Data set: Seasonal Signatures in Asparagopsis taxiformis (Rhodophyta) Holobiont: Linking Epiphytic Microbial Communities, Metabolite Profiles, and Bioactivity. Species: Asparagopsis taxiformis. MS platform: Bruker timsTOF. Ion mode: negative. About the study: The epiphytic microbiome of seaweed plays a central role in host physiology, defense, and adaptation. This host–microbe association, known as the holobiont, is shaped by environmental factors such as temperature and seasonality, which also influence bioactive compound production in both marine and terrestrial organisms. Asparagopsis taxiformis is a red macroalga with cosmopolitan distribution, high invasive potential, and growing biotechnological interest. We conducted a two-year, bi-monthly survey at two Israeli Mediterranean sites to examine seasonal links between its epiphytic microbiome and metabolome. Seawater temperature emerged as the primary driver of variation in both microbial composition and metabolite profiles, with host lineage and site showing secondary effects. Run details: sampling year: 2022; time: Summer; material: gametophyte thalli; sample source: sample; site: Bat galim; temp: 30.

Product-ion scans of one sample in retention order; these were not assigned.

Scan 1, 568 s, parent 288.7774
-----
126.9045 : 100
-----

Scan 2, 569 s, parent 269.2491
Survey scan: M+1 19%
-----
269.2478 : 100;
269.2311 : 14
-----

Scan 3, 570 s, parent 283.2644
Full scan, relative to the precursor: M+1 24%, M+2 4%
-----
283.2645 : 100
-----

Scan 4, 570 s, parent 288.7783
-----
126.9051 : 100
-----

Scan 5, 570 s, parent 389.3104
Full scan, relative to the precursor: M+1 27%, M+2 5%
-----
329.2808 : 100;
329.2910 : 91
-----

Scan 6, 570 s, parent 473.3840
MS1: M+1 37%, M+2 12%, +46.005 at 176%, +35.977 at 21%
-----
473.3835 : 100
-----

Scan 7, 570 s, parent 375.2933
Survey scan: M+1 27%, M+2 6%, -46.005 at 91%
-----
281.2489 : 100
-----

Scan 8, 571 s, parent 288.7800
-----
126.9059 : 100
-----

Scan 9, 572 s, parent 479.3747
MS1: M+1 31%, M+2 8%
-----
126.9072 : 100
-----

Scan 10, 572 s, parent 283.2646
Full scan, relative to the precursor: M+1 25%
-----
283.2651 : 100;
221.0669 : 11
-----

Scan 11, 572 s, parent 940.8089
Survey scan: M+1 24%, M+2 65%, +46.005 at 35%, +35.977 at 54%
-----
126.9051 : 100;
288.7793 : 13
-----

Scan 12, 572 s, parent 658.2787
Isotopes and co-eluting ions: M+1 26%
-----
126.9048 : 100
-----

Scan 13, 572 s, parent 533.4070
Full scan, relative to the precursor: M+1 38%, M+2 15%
-----
473.3866 : 100;
474.3894 : 29;
126.9055 : 16;
475.3781 : 10
-----

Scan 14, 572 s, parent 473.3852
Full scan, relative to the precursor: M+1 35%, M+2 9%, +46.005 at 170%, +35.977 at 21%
-----
473.3892 : 100;
473.2870 : 19
-----

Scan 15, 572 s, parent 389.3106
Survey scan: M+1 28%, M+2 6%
-----
329.2826 : 100
-----

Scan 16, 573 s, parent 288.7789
-----
126.9042 : 100
-----

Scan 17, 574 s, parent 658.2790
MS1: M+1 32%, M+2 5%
-----
126.9053 : 100;
284.2623 : 17;
611.3274 : 9
-----

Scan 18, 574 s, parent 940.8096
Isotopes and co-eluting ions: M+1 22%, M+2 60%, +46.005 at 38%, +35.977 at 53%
-----
126.9054 : 100;
288.7800 : 12
-----

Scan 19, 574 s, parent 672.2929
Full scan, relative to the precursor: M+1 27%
-----
126.9048 : 100;
284.2583 : 29;
282.2827 : 27;
448.2497 : 17;
448.2250 : 13;
305.0019 : 12
-----

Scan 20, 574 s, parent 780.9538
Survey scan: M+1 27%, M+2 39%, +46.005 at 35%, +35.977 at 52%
-----
126.9052 : 100
-----

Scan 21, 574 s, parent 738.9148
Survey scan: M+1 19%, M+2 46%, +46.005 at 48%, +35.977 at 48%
-----
126.9050 : 100;
680.6262 : 5
-----

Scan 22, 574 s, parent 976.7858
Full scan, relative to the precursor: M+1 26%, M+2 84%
-----
126.9048 : 100;
288.7792 : 19;
196.8424 : 5
-----

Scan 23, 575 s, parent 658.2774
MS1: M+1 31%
-----
126.9055 : 100;
488.2519 : 7
-----

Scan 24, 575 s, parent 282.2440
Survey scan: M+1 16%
-----
282.2466 : 100;
237.2238 : 80
-----

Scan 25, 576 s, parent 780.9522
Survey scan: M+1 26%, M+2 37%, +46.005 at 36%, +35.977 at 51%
-----
126.9052 : 100
-----

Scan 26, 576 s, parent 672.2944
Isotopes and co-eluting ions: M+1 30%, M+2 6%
-----
126.9060 : 100;
284.2614 : 53;
448.2425 : 22;
285.2641 : 18;
488.2611 : 14;
428.2424 : 13;
172.9102 : 10;
535.3455 : 10;
468.2454 : 8;
429.2389 : 8;
533.3445 : 8
-----

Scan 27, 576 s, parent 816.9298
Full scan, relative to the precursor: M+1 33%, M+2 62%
-----
126.9052 : 100
-----

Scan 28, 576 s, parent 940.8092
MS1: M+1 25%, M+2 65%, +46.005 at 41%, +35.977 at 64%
-----
126.9051 : 100;
288.7794 : 13
-----

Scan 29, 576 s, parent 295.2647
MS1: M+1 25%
-----
295.2657 : 100
-----

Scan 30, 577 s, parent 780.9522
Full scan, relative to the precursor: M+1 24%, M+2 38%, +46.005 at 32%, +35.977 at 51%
-----
126.9050 : 100
-----

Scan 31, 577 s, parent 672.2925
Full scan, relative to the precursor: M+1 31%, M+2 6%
-----
126.9052 : 100;
284.2610 : 95;
282.2797 : 22;
428.2389 : 20;
120.0145 : 14;
236.8054 : 14
-----

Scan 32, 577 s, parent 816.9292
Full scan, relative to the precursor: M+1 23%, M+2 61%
-----
126.9051 : 100
-----

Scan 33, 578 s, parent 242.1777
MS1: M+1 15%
-----
225.1501 : 100;
242.1763 : 30;
112.9870 : 16;
199.1895 : 15
-----

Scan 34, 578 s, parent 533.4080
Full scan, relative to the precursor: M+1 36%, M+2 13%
-----
473.3857 : 100;
474.3880 : 31;
475.3900 : 8;
126.9057 : 6
-----

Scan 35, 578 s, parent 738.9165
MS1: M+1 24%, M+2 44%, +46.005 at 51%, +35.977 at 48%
-----
126.9051 : 100;
680.6245 : 5
-----

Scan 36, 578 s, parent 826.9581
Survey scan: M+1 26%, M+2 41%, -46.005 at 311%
-----
126.9052 : 100;
172.9106 : 8
-----

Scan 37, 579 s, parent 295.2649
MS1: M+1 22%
-----
295.2642 : 100
-----

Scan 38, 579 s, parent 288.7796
-----
126.9049 : 100
-----

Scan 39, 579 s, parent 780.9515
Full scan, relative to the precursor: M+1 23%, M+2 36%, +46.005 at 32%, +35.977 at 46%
-----
126.9052 : 100
-----

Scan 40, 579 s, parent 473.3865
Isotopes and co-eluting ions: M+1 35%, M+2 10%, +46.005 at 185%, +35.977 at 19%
-----
473.3843 : 100;
387.2746 : 10
-----
